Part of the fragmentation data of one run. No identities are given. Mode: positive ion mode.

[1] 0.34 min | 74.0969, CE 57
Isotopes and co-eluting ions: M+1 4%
mz | I(rel) (%)
74.097 | 100.0
66.047 | 3.2
65.021 | 3.3

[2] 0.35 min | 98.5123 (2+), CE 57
mz | I(rel) (%)
154.782 | 5.6
152.218 | 6.0
131.974 | 14.4
113.964 | 30.4
110.116 | 5.3
96.010 | 8.0
90.948 | 27.2
87.004 | 31.3
79.223 | 5.7
76.305 | 4.8
72.938 | 90.2
71.119 | 5.2
65.190 | 5.2
63.116 | 6.2
57.935 | 17.7
56.943 | 100.0
55.935 | 30.6
55.644 | 5.3

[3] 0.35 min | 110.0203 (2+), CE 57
mz | I(rel) (%)
182.850 | 6.0
150.344 | 6.0
131.975 | 23.2
113.964 | 31.2
96.010 | 17.6
90.948 | 6.8
87.005 | 100.0
72.938 | 12.0

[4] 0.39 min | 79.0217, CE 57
mz | I(rel) (%)
79.022 | 95.0
63.998 | 100.0
62.990 | 4.1
62.019 | 6.5
61.011 | 20.8

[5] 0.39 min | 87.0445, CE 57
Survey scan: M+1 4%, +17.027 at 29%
mz | I(rel) (%)
87.045 | 100.0
61.149 | 3.1
54.506 | 2.7

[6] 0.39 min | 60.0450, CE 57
mz | I(rel) (%)
60.081 | 0.8
60.045 | 100.0

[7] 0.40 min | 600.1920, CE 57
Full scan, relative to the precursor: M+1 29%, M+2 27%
mz | I(rel) (%)
559.165 | 100.0
531.173 | 11.8
501.162 | 17.4
493.156 | 11.3
475.144 | 77.4
457.134 | 14.4
447.150 | 19.3
337.181 | 12.9
335.167 | 12.8
226.894 | 22.2
215.902 | 16.4
213.886 | 13.2
198.899 | 20.2
197.891 | 14.9
180.888 | 61.7
90.948 | 17.8
72.938 | 29.7
55.935 | 16.2

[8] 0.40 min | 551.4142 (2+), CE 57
mz | I(rel) (%)
505.283 | 44.8
487.270 | 34.3
431.245 | 34.4
413.234 | 50.5
375.220 | 29.6
357.208 | 44.7
341.305 | 100.0
313.274 | 55.1
267.268 | 41.3
164.985 | 94.2
146.974 | 38.2
109.102 | 27.1
95.086 | 59.7
90.948 | 30.7
88.969 | 28.2
85.102 | 31.0
83.086 | 27.6
81.070 | 41.2

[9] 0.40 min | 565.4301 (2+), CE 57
mz | I(rel) (%)
505.282 | 32.4
487.272 | 25.1
431.246 | 31.4
413.235 | 43.9
386.276 | 23.2
375.220 | 24.1
357.209 | 35.4
341.305 | 100.0
267.269 | 31.6
164.985 | 54.7
146.974 | 25.4
109.102 | 18.6
97.102 | 19.4
95.086 | 33.4
90.948 | 20.3
85.102 | 22.0
83.086 | 16.3
81.070 | 27.0

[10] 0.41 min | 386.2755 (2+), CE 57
mz | I(rel) (%)
487.270 | 30.0
431.245 | 83.4
413.236 | 25.6
357.209 | 31.7
341.304 | 28.4
164.985 | 100.0
160.995 | 29.6
146.974 | 29.0
109.101 | 26.5
102.012 | 49.3
95.086 | 46.9
90.948 | 25.2
81.070 | 28.7
72.938 | 39.7
71.086 | 63.9
70.958 | 37.4
67.055 | 36.8
57.070 | 96.9

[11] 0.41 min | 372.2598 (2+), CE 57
mz | I(rel) (%)
487.272 | 23.2
431.248 | 59.3
403.215 | 59.0
313.274 | 21.7
239.022 | 23.4
221.010 | 22.0
164.984 | 100.0
146.974 | 25.9
109.102 | 20.7
95.086 | 43.1
90.948 | 30.5
88.969 | 25.4
85.102 | 33.9
81.070 | 26.7
72.938 | 40.1
71.086 | 51.6
70.959 | 39.8
57.070 | 75.0

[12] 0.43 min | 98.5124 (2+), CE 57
mz | I(rel) (%)
143.587 | 12.6
131.974 | 14.6
121.723 | 10.8
113.965 | 26.1
101.928 | 12.0
90.948 | 16.4
87.004 | 34.5
72.938 | 96.1
70.066 | 20.5
56.943 | 100.0
55.935 | 17.6

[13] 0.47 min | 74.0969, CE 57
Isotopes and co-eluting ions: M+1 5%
mz | I(rel) (%)
74.097 | 100.0
57.070 | 1.0
57.034 | 0.9
56.050 | 2.7

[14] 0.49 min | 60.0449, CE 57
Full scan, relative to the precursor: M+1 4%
mz | I(rel) (%)
60.081 | 1.2
60.045 | 100.0

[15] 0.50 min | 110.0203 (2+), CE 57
mz | I(rel) (%)
153.281 | 5.7
131.974 | 9.6
113.964 | 27.1
112.039 | 31.1
96.010 | 15.5
92.050 | 6.1
90.949 | 5.9
87.004 | 50.8
86.950 | 5.3
82.066 | 100.0
80.050 | 26.8
72.937 | 6.8
67.042 | 67.2
65.039 | 20.0
55.055 | 14.4

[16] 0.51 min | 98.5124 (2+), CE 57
mz | I(rel) (%)
131.974 | 9.8
128.561 | 7.4
113.964 | 18.3
108.959 | 8.7
92.360 | 6.8
90.948 | 42.6
87.005 | 27.6
72.938 | 100.0
70.066 | 25.8
67.352 | 6.4
66.512 | 7.3
57.935 | 10.1
56.943 | 99.3
55.935 | 35.5
55.055 | 13.1

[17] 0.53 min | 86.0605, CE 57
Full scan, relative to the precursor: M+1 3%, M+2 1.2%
mz | I(rel) (%)
86.061 | 100.0
69.034 | 8.8
68.050 | 1.1

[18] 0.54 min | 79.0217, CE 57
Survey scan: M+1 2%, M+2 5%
mz | I(rel) (%)
79.022 | 90.0
63.998 | 100.0
62.019 | 7.0
61.011 | 22.2

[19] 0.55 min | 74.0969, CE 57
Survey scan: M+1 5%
mz | I(rel) (%)
74.097 | 100.0
57.071 | 1.4
57.034 | 0.8
56.050 | 1.9

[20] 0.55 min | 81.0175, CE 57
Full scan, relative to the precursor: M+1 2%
mz | I(rel) (%)
81.017 | 100.0
65.994 | 97.3
64.015 | 7.2
63.007 | 23.1

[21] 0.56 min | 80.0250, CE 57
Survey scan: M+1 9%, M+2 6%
mz | I(rel) (%)
80.025 | 100.0
80.021 | 24.3
65.002 | 55.5
64.998 | 45.3
63.998 | 66.7
63.022 | 8.3
63.018 | 3.2
62.015 | 27.0
62.011 | 10.6

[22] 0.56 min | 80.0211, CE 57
mz | I(rel) (%)
80.025 | 100.0
80.021 | 23.0
65.002 | 54.2
64.998 | 44.9
63.998 | 64.4
63.022 | 8.2
63.018 | 3.3
62.015 | 25.9
62.011 | 10.0

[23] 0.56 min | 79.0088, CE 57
mz | I(rel) (%)
63.998 | 100.0
62.019 | 7.3
61.011 | 23.4

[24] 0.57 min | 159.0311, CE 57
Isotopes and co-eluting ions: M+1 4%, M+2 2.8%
mz | I(rel) (%)
81.017 | 90.1
79.022 | 100.0
65.994 | 18.1
63.998 | 18.8
63.007 | 5.5
61.011 | 6.3

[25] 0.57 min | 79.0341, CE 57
mz | I(rel) (%)
63.998 | 100.0
62.991 | 4.1
62.019 | 7.1
61.011 | 23.0

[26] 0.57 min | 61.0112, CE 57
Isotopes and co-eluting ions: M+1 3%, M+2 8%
mz | I(rel) (%)
61.040 | 1.4
61.011 | 100.0
59.967 | 3.8

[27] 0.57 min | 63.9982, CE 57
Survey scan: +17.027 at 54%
mz | I(rel) (%)
63.998 | 100.0
59.967 | 9.1

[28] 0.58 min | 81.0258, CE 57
mz | I(rel) (%)
65.994 | 100.0
64.986 | 4.0
64.015 | 7.5
63.007 | 24.4

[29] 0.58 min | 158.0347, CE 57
mz | I(rel) (%)
140.053 | 6.5
95.050 | 4.5
94.065 | 4.0
80.025 | 67.4
80.021 | 15.3
79.022 | 100.0
65.002 | 6.2
64.998 | 4.7
63.998 | 29.3
62.015 | 4.0
61.011 | 5.3

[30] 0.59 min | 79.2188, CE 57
mz | I(rel) (%)
63.998 | 100.0
62.019 | 7.0
61.011 | 22.8

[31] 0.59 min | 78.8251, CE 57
mz | I(rel) (%)
63.998 | 100.0
62.019 | 7.7
61.011 | 22.6

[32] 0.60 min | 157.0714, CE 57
mz | I(rel) (%)
79.022 | 100.0
63.998 | 22.8
61.011 | 6.1

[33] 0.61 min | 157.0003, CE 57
mz | I(rel) (%)
79.022 | 100.0
63.998 | 21.9
61.011 | 6.0

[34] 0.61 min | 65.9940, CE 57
mz | I(rel) (%)
65.994 | 100.0
62.037 | 6.2
56.012 | 7.5
55.032 | 6.2
54.920 | 7.1

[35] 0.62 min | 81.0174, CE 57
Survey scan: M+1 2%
mz | I(rel) (%)
81.017 | 91.1
65.994 | 100.0
64.015 | 7.1
63.007 | 23.4

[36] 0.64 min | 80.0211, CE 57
mz | I(rel) (%)
80.021 | 38.3
65.002 | 84.6
64.998 | 66.0
63.998 | 100.0
63.022 | 12.3
63.018 | 4.4
62.015 | 42.1
62.011 | 15.5

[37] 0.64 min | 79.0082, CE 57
mz | I(rel) (%)
63.998 | 100.0
62.019 | 7.3
61.011 | 22.7

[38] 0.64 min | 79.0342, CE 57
mz | I(rel) (%)
63.998 | 100.0
62.019 | 7.2
61.011 | 22.2

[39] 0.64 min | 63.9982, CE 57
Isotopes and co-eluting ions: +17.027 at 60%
mz | I(rel) (%)
63.998 | 100.0
61.661 | 1.9
59.967 | 7.6
52.565 | 1.7

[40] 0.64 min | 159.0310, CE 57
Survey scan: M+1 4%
mz | I(rel) (%)
81.017 | 100.0
79.022 | 100.0
65.994 | 20.5
63.998 | 22.4
63.007 | 7.7
61.011 | 5.4

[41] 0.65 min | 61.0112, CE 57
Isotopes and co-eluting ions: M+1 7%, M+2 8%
mz | I(rel) (%)
61.011 | 100.0
59.967 | 4.7

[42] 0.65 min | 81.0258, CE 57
mz | I(rel) (%)
65.994 | 100.0
64.015 | 7.9
63.007 | 24.3

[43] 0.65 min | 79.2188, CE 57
mz | I(rel) (%)
63.998 | 100.0
62.019 | 7.3
61.011 | 22.4

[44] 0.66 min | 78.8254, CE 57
mz | I(rel) (%)
63.998 | 100.0
62.019 | 7.9
61.011 | 22.7

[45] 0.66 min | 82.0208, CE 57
mz | I(rel) (%)
82.021 | 100.0
66.997 | 49.3
65.994 | 59.1
65.018 | 9.1
64.010 | 24.1

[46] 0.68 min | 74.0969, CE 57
mz | I(rel) (%)
74.097 | 100.0
57.071 | 1.9
56.050 | 1.8

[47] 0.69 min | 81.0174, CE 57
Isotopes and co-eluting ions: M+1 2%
mz | I(rel) (%)
81.017 | 96.8
65.994 | 100.0
64.015 | 7.1
63.007 | 23.0

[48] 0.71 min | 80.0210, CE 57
mz | I(rel) (%)
80.021 | 38.5
65.002 | 84.5
64.998 | 63.4
63.998 | 100.0
63.022 | 10.8
63.018 | 4.9
62.990 | 4.2
62.015 | 41.0
62.011 | 15.2

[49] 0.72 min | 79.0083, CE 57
mz | I(rel) (%)
63.998 | 100.0
62.019 | 7.4
61.011 | 22.3

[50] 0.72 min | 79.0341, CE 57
mz | I(rel) (%)
63.998 | 100.0
62.019 | 6.9
61.011 | 21.9

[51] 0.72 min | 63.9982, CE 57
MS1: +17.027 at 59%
mz | I(rel) (%)
63.998 | 100.0
59.967 | 12.0
58.231 | 1.9
54.044 | 2.0

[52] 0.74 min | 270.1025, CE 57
mz | I(rel) (%)
183.040 | 100.0
182.037 | 48.4
140.009 | 16.3
139.998 | 47.9
139.006 | 21.4
138.995 | 49.0
130.014 | 7.6
129.010 | 10.9
87.000 | 5.2

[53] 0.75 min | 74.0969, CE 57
mz | I(rel) (%)
74.097 | 100.0
57.070 | 1.2
56.050 | 1.3

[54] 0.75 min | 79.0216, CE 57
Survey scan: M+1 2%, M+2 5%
mz | I(rel) (%)
79.022 | 95.4
63.998 | 100.0
62.019 | 7.4
61.011 | 22.9

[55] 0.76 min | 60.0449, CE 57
mz | I(rel) (%)
60.081 | 2.3
60.045 | 100.0

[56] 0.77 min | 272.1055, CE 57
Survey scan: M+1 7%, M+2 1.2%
mz | I(rel) (%)
272.105 | 100.0
185.037 | 82.8
184.034 | 40.6
142.006 | 11.7
141.995 | 33.1
141.003 | 17.0
140.992 | 31.7
132.011 | 6.3
131.007 | 8.4
88.997 | 3.6

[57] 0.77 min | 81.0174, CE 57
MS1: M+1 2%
mz | I(rel) (%)
81.017 | 93.5
65.994 | 100.0
64.015 | 6.9
63.007 | 24.2

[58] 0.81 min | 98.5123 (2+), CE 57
mz | I(rel) (%)
194.744 | 9.1
157.438 | 8.9
131.974 | 14.7
113.964 | 20.8
108.958 | 15.9
90.948 | 48.3
87.004 | 17.5
83.991 | 11.5
72.938 | 100.0
70.066 | 33.1
66.065 | 10.4
56.943 | 98.1
56.050 | 21.4
55.935 | 35.4
55.055 | 10.1

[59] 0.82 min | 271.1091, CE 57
mz | I(rel) (%)
184.034 | 100.0
141.003 | 35.0
140.991 | 73.9
131.007 | 19.4
88.997 | 5.7
75.023 | 4.7

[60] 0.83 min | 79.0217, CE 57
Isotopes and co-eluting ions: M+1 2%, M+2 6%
mz | I(rel) (%)
79.022 | 93.9
63.998 | 100.0
62.019 | 7.8
61.011 | 22.8

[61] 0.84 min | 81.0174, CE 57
mz | I(rel) (%)
81.018 | 98.0
65.994 | 100.0
64.015 | 7.8
63.007 | 24.6

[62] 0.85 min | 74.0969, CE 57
mz | I(rel) (%)
74.097 | 100.0
57.071 | 1.6
56.050 | 1.5

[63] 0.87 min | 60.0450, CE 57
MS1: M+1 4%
mz | I(rel) (%)
60.081 | 2.4
60.045 | 100.0

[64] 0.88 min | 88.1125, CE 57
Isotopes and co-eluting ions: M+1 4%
mz | I(rel) (%)
88.112 | 100.0
70.942 | 2.3
70.066 | 8.8
60.081 | 4.4
60.045 | 2.3

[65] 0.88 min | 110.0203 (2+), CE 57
mz | I(rel) (%)
194.512 | 8.1
184.893 | 7.3
131.974 | 23.4
113.964 | 32.2
100.081 | 17.8
96.010 | 12.5
87.004 | 100.0
82.066 | 9.9
72.938 | 13.9
56.722 | 6.8

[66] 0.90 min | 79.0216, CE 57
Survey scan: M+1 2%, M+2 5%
mz | I(rel) (%)
79.022 | 96.6
63.998 | 100.0
62.019 | 6.9
61.011 | 22.8

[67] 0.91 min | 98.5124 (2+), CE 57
mz | I(rel) (%)
113.964 | 15.3
110.749 | 11.6
90.948 | 37.3
87.004 | 18.5
82.029 | 15.3
81.354 | 11.7
78.986 | 11.4
72.938 | 91.5
70.066 | 28.4
60.288 | 12.5
57.045 | 12.2
56.943 | 100.0
56.050 | 91.7
55.935 | 42.5
54.035 | 18.2

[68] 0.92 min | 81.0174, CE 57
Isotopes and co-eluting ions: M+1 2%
mz | I(rel) (%)
81.017 | 100.0
65.994 | 97.1
64.986 | 3.9
64.015 | 6.9
63.007 | 23.9

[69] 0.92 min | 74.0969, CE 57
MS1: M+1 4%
mz | I(rel) (%)
74.097 | 100.0
57.070 | 2.3
57.034 | 1.2
56.050 | 1.5

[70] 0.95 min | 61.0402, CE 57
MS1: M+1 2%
mz | I(rel) (%)
61.040 | 100.0
61.011 | 3.6

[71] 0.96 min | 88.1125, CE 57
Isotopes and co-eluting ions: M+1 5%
mz | I(rel) (%)
88.113 | 100.0
70.066 | 8.4
60.081 | 4.0
53.055 | 2.7

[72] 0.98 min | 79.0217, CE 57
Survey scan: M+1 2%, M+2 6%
mz | I(rel) (%)
79.022 | 92.0
63.998 | 100.0
62.019 | 7.3
61.011 | 23.3

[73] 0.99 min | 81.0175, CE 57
mz | I(rel) (%)
81.017 | 99.0
65.994 | 100.0
64.015 | 8.0
63.007 | 23.4

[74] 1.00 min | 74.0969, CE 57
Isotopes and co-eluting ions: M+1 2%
mz | I(rel) (%)
74.097 | 100.0
57.070 | 1.4
57.034 | 0.8
56.070 | 0.6
56.050 | 1.0

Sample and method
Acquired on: Thermo Q Exactive HF hybrid Orbitrap
Dose: 20 µM
Run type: medium control
Material: bacterial growth medium
Medium: Brain Heart Infusion
Treatment: Moclobemide
Study: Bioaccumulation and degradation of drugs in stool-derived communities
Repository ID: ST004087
